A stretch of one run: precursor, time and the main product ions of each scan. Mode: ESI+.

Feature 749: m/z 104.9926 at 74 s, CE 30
pic 95.949 / 100

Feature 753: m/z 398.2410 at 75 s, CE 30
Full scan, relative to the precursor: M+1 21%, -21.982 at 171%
pic 398.241 / 100

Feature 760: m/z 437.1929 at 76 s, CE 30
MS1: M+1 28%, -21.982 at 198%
pic 303.120 / 3
pic 437.193 / 100

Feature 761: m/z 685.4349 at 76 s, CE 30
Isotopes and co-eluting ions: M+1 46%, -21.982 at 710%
pic 670.409 / 1
pic 685.435 / 100

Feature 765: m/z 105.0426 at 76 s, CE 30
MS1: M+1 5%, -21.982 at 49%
pic 71.897 / 97
pic 85.879 / 100

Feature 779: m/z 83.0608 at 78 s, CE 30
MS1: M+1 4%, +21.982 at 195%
pic 55.055 / 1
pic 56.050 / 4
pic 83.061 / 100

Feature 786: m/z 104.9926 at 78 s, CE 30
pic 50.029 / 82
pic 71.956 / 89
pic 74.082 / 100

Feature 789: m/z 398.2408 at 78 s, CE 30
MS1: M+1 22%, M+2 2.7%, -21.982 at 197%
pic 398.241 / 100
pic 398.435 / 1

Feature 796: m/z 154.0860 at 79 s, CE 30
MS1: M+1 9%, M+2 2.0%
pic 124.076 / 1
pic 136.076 / 5
pic 154.086 / 100

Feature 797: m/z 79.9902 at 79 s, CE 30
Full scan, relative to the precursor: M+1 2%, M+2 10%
pic 53.039 / 100

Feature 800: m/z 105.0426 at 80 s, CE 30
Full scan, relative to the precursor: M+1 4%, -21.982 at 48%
pic 53.159 / 100
pic 58.179 / 84
pic 60.943 / 87
pic 68.201 / 92
pic 68.552 / 89
pic 69.156 / 84
pic 77.245 / 87
pic 77.513 / 83
pic 86.477 / 89
pic 95.828 / 90

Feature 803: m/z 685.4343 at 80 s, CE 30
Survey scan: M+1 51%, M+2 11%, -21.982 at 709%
pic 670.410 / 1
pic 685.435 / 100

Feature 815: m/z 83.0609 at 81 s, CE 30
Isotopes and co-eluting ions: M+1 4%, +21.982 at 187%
pic 55.055 / 1
pic 56.050 / 4
pic 83.061 / 100

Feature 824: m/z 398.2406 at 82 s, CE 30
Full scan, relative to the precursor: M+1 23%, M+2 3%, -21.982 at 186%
pic 398.241 / 100
pic 398.435 / 1

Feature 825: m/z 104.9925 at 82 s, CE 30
pic 66.940 / 94
pic 95.049 / 100

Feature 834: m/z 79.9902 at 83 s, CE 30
pic 53.039 / 100

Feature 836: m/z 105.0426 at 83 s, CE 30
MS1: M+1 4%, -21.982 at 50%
pic 56.771 / 88
pic 58.306 / 92
pic 84.948 / 100
pic 89.643 / 92
pic 93.495 / 82

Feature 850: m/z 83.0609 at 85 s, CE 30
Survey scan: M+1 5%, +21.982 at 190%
pic 55.055 / 1
pic 56.050 / 5
pic 83.061 / 100

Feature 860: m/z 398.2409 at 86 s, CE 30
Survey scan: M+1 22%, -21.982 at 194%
pic 398.241 / 100
pic 398.435 / 1

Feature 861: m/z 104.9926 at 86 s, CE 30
pic 51.766 / 96
pic 54.420 / 97
pic 59.384 / 87
pic 67.653 / 91
pic 75.832 / 98
pic 80.126 / 90
pic 93.973 / 100
pic 94.408 / 92

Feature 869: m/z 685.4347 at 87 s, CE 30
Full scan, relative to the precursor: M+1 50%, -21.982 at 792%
pic 670.414 / 1
pic 685.435 / 100

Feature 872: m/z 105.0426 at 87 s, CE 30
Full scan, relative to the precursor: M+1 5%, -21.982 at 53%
pic 68.075 / 99
pic 79.957 / 86
pic 91.007 / 100

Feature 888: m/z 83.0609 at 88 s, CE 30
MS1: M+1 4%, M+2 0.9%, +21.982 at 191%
pic 55.055 / 1
pic 56.050 / 4
pic 83.061 / 100

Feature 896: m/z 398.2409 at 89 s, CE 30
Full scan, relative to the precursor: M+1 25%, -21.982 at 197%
pic 398.241 / 100
pic 398.435 / 1

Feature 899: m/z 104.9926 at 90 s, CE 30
pic 61.970 / 49
pic 71.015 / 63
pic 103.055 / 100

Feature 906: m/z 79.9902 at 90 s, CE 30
pic 53.039 / 100
pic 69.938 / 33

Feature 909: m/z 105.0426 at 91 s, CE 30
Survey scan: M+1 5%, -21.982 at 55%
pic 61.085 / 100
pic 98.897 / 76

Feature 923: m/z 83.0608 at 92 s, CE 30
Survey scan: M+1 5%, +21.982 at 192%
pic 55.055 / 1
pic 56.050 / 4
pic 83.061 / 100

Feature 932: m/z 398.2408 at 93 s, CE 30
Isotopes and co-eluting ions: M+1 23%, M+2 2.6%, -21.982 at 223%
pic 398.241 / 100
pic 398.435 / 1

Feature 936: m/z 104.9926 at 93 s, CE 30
pic 80.871 / 72
pic 103.055 / 100

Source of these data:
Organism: Mus musculus
Instrument: Thermo Q Exactive HF-X Orbitrap
Genotype: wild type
Material: Liver
Treatment: fed (control)
Extract: acetonitrile/methanol/water 4/4/2
Method: HILIC positive mode
Title: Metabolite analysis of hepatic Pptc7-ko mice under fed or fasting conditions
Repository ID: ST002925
